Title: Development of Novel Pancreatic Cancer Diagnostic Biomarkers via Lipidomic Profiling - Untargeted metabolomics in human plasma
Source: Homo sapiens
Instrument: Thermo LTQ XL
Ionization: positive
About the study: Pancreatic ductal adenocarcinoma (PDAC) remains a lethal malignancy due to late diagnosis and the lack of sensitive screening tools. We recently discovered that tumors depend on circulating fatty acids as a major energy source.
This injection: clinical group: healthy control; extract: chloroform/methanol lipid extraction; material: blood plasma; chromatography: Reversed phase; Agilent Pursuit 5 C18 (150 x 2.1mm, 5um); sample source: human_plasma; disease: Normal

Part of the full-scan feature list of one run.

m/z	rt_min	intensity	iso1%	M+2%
304.248	3.30	2.2e7	17	-
111.116	3.30	1.5e7	-	-
281.171	3.38	1.1e6	-	-
302.143	3.39	1.2e6	-	-
149.023	3.40	1.7e6	-	-
104.115	3.47	1.2e6	-	-
316.320	3.50	6.5e5	-	-
494.323	3.64	2.1e6	-	-
228.232	3.70	9.1e5	-	-
121.122	3.74	3.1e7	-	-
316.320	3.74	2.3e6	-	-
568.338	3.74	7.7e5	-	-
544.338	3.78	1.4e6	-	-
520.338	3.82	7.8e6	25	-
542.320	3.82	7.9e5	-	-
288.268	3.85	1.8e6	-	-
214.252	3.85	1.6e6	-	-
281.171	3.94	7.9e5	-	-
302.143	3.94	7.1e5	-	-
496.337	4.00	2.1e7	26	4
518.319	4.03	1.4e6	-	-
522.353	4.10	7.7e6	27	-
230.247	4.10	6.0e6	15	-
318.314	4.10	1.8e6	-	-
316.320	4.14	2.4e6	-	-
256.262	4.20	5.9e6	16	-
325.309	4.22	4.7e6	21	-
301.140	4.22	3.8e6	-	-
343.319	4.22	3.0e6	-	-
205.085	4.22	1.9e6	-	-
365.301	4.22	1.6e6	-	-
280.161	4.22	1.4e6	-	-
282.278	4.28	3.4e6	-	-
228.231	4.30	6.1e6	16	-
270.278	4.30	1.4e6	-	-
524.370	4.32	8.2e5	-	-
281.171	4.35	6.7e5	-	-
283.273	4.39	4.1e6	-	-
104.115	4.39	7.3e5	-	-
546.351	4.42	3.5e6	26	-
135.101	4.43	5.3e5	-	-
524.369	4.43	7.5e6	28	-
298.309	4.49	6.8e6	19	-
325.309	4.51	5.6e5	-	-
270.278	4.55	6.8e6	18	-
242.247	4.55	1.5e6	-	-
292.260	4.55	1.2e6	-	-
281.171	4.55	6.4e5	-	-
324.325	4.57	7.1e5	-	-
306.276	4.64	1.5e6	-	-
413.265	4.64	8.3e6	24	-
284.294	4.64	4.4e6	-	-
424.341	4.64	2.2e6	-	-
149.023	4.65	1.3e6	-	-
391.283	4.66	2.0e7	-	-
392.286	4.68	4.9e6	-	-
473.316	4.69	2.0e6	-	-
310.309	4.71	2.1e6	-	-
371.314	4.72	3.0e6	-	-
393.296	4.73	1.4e6	-	-
312.325	4.74	3.1e6	-	-
298.309	4.76	1.9e6	-	-
256.262	4.77	2.5e7	18	-
281.171	4.80	6.7e5	-	-
244.262	4.81	8.0e5	-	-
230.247	4.81	6.4e5	-	-
336.325	4.83	6.3e5	-	-
311.304	4.84	4.6e6	19	-
312.323	4.85	1.0e6	-	-
104.115	4.89	4.7e5	-	-
199.169	4.90	4.9e5	-	-
135.101	4.90	4.4e5	-	-
326.340	4.95	1.1e7	24	-
324.325	4.97	4.4e5	-	-
270.278	5.02	3.0e6	-	-
298.309	5.02	1.1e7	20	-
320.291	5.02	1.5e6	-	-
195.035	5.02	5.2e5	-	-
352.356	5.05	1.2e6	-	-
340.356	5.05	5.3e5	-	-
312.325	5.06	8.8e5	-	-
244.262	5.06	4.8e5	-	-
280.161	5.07	1.0e6	-	-
407.384	5.11	2.4e6	-	-
360.322	5.15	3.7e6	20	-
675.674	5.15	6.4e5	-	-
338.341	5.15	1.7e7	24	-
435.358	5.16	1.2e7	27	-
457.340	5.17	2.1e6	-	-
323.233	5.17	1.1e6	-	-
98.984	5.17	6.6e5	-	-
340.356	5.24	6.5e6	23	-
301.140	5.24	4.3e6	16	-
366.321	5.27	1.4e6	-	-
391.283	5.27	1.2e6	-	-
284.294	5.27	3.2e7	20	-
280.161	5.29	1.2e6	-	-
149.023	5.30	7.6e5	-	-
157.083	5.31	5.1e5	-	-
298.309	5.33	8.5e5	-	-
340.320	5.36	6.3e5	-	-
195.035	5.37	4.7e5	-	-
400.341	5.49	9.4e5	-	-
281.171	5.49	8.8e5	-	-
308.294	5.53	1.0e6	-	-
242.283	5.57	6.1e6	17	-
209.051	5.70	4.8e5	-	-
258.278	5.72	2.8e7	18	-
675.542	5.72	1.1e6	-	-
426.356	5.73	1.2e6	-	-
536.429	5.74	5.4e5	-	-
494.564	5.81	5.2e5	-	-
701.557	5.82	1.1e6	42	-
442.353	5.84	2.6e6	22	-
536.429	5.93	4.6e5	-	-
195.035	5.94	4.1e5	-	-
157.083	5.99	4.6e5	-	-
689.557	5.99	3.8e5	-	-
135.101	6.03	3.5e5	-	-
368.351	6.06	3.3e5	-	-
780.552	6.12	8.1e5	51	-
157.083	6.18	2.4e5	-	-
185.092	6.21	4.6e5	-	-
756.552	6.21	3.5e5	-	-
782.568	6.21	2.3e5	-	-
663.451	6.26	6.5e5	43	-
703.572	6.28	1.9e6	39	10
806.566	6.36	5.0e5	51	-
379.353	6.42	4.0e6	23	-
782.567	6.47	7.9e5	46	-
758.566	6.57	1.1e6	45	12
209.051	6.72	3.4e5	-	-
143.045	6.72	3.0e5	-	-
195.035	6.72	3.0e5	-	-
104.114	6.72	2.2e5	-	-
157.083	6.75	3.0e5	-	-
452.480	6.86	4.8e5	-	-
784.582	6.87	1.4e6	49	-
259.281	6.91	5.4e5	-	-
742.572	6.93	9.1e5	47	-
302.143	6.94	7.2e5	-	-
768.588	6.94	7.8e5	46	-
259.264	6.94	6.1e5	-	-
281.171	6.95	8.1e5	-	-
772.582	6.95	3.9e5	-	-
301.140	6.97	4.6e6	-	-
279.158	6.97	4.1e6	18	-
259.189	6.97	1.1e6	-	-
205.085	6.97	7.6e5	-	-
149.023	6.97	4.2e5	-	-
391.282	6.97	3.7e5	-	-
157.083	6.98	4.3e5	-	-
272.294	6.99	7.5e5	-	-
185.092	7.00	5.2e5	-	-
143.045	7.00	3.6e5	-	-
259.281	7.02	5.9e5	-	-
761.586	7.11	4.4e5	-	-
760.583	7.14	9.2e5	-	-
259.272	7.18	4.4e5	-	-
259.281	7.20	4.7e5	-	-
104.114	7.21	2.2e5	-	-
810.597	7.22	4.1e5	-	-
259.271	7.26	5.0e5	-	-
811.601	7.26	2.0e5	-	-
143.045	7.26	4.2e5	-	-
280.161	7.26	2.3e5	-	-
135.101	7.26	1.9e5	-	-
157.083	7.29	2.3e5	-	-
787.602	7.35	3.7e5	-	-
786.599	7.37	8.1e5	-	-
115.014	7.37	1.8e5	-	-
149.023	7.54	4.8e5	-	-
309.202	7.54	3.7e5	-	-
259.281	7.55	5.3e5	-	-
195.035	7.55	3.3e5	-	-
421.399	7.58	3.6e5	-	-
143.045	7.64	4.5e5	-	-
812.613	7.64	3.3e5	-	-
480.512	7.69	2.1e6	35	-
259.281	7.75	5.3e5	-	-
279.158	7.81	5.4e6	17	-
259.189	7.81	1.4e6	-	-
205.085	7.81	1.0e6	-	-
149.023	7.81	5.5e5	-	-
391.283	7.82	4.0e5	-	-
259.262	7.87	5.7e5	-	-
309.202	7.89	5.0e5	-	-
259.281	7.96	4.8e5	-	-
270.314	8.13	5.6e6	19	-
259.189	8.31	1.1e6	-	-
149.023	8.36	4.5e5	-	-
286.309	8.41	2.2e7	19	-
209.051	8.41	6.2e5	-	-
259.281	8.50	5.7e5	-	-
259.201	8.63	1.1e6	-	-
647.456	8.63	7.8e5	-	-
508.543	8.75	2.0e6	36	-
309.202	8.85	6.4e5	-	-
259.281	8.93	6.5e5	-	-
463.446	9.02	8.0e6	28	-
813.683	9.11	4.0e5	-	-
259.262	9.24	5.6e5	-	-
122.125	9.29	4.1e5	-	-
149.023	9.46	3.9e5	-	-
259.264	9.66	6.7e5	-	-
259.189	9.68	1.0e6	-	-
149.023	9.73	4.2e5	-	-
149.023	9.83	4.0e5	-	-
259.264	9.89	7.0e5	-	-
536.575	10.08	6.5e5	-	-
259.200	10.12	9.4e5	-	-
259.264	10.25	7.0e5	-	-
149.023	10.31	4.3e5	-	-
259.269	10.39	8.0e5	-	-
122.125	10.66	4.0e5	-	-
413.265	11.18	4.5e5	-	-
122.125	11.33	3.9e5	-	-
115.014	11.59	3.2e5	-	-
122.125	11.71	3.7e5	-	-
122.125	12.12	3.6e5	-	-
90.976	12.37	3.4e5	-	-
90.976	12.54	3.1e5	-	-
122.125	12.67	3.9e5	-	-
90.976	12.81	3.2e5	-	-
533.524	13.32	1.7e6	33	-
157.067	13.70	3.4e5	-	-
122.125	13.91	3.9e5	-	-
301.140	14.82	1.1e7	17	-
413.265	14.82	5.2e5	-	-
90.976	14.97	4.2e5	-	-
259.189	15.32	1.2e6	-	-
157.083	15.32	1.0e6	-	-
280.161	15.32	7.5e5	-	-
157.067	15.55	3.4e5	-	-
561.556	15.92	3.0e5	-	-
369.350	16.01	3.5e5	-	-
100.998	16.14	2.6e5	-	-
90.976	16.58	4.1e5	-	-
281.171	16.64	2.0e6	-	-
309.202	16.64	8.4e5	-	-
413.265	16.64	4.8e5	-	-
100.998	16.66	2.9e5	-	-
157.067	16.73	3.4e5	-	-
157.067	16.86	3.4e5	-	-
466.533	17.02	7.1e5	-	-
157.067	17.04	3.6e5	-	-
157.078	17.17	8.3e5	-	-
100.998	17.28	4.2e5	-	-
185.092	17.28	1.7e6	-	-
143.045	17.28	1.0e6	-	-
157.078	17.28	9.1e5	-	-
115.014	17.29	4.9e5	-	-
195.035	17.33	6.4e5	-	-
83.046	17.54	5.1e6	-	-
90.976	17.54	2.7e6	-	-
226.951	17.54	2.6e6	-	-
104.115	17.54	8.8e5	-	-
158.963	17.54	2.4e6	-	-
157.083	17.55	9.5e5	-	-
152.947	17.59	8.6e5	-	-
189.097	17.67	3.0e7	10	14
205.074	17.67	2.5e7	8	-
145.017	17.67	1.9e7	-	-
161.065	17.67	5.4e6	-	-
191.022	17.67	4.1e6	-	-
177.043	17.67	2.2e6	-	-
274.974	17.67	1.4e6	-	-
258.997	17.68	2.2e6	-	-
129.039	17.70	6.6e6	-	-
121.122	17.78	4.0e7	-	-
121.122	17.85	4.1e7	-	-
121.122	17.96	4.5e7	-	-
280.161	17.96	5.4e5	-	-
121.122	18.11	4.5e7	-	-
121.122	18.17	4.8e7	-	-
316.308	18.24	6.9e5	-	-
121.122	18.25	4.4e7	-	-
121.122	18.64	4.6e7	-	-
62.068	18.86	6.5e5	-	-
121.122	18.96	4.5e7	-	-
121.122	19.02	4.6e7	-	-
149.023	19.10	4.4e5	-	-
191.022	19.11	5.7e5	-	-
121.122	19.15	4.8e7	-	-
149.023	19.22	5.2e5	-	-
121.122	19.34	5.2e7	-	-
191.022	19.41	5.4e5	-	-
121.122	19.84	4.8e7	-	-
121.122	19.95	5.7e7	-	-
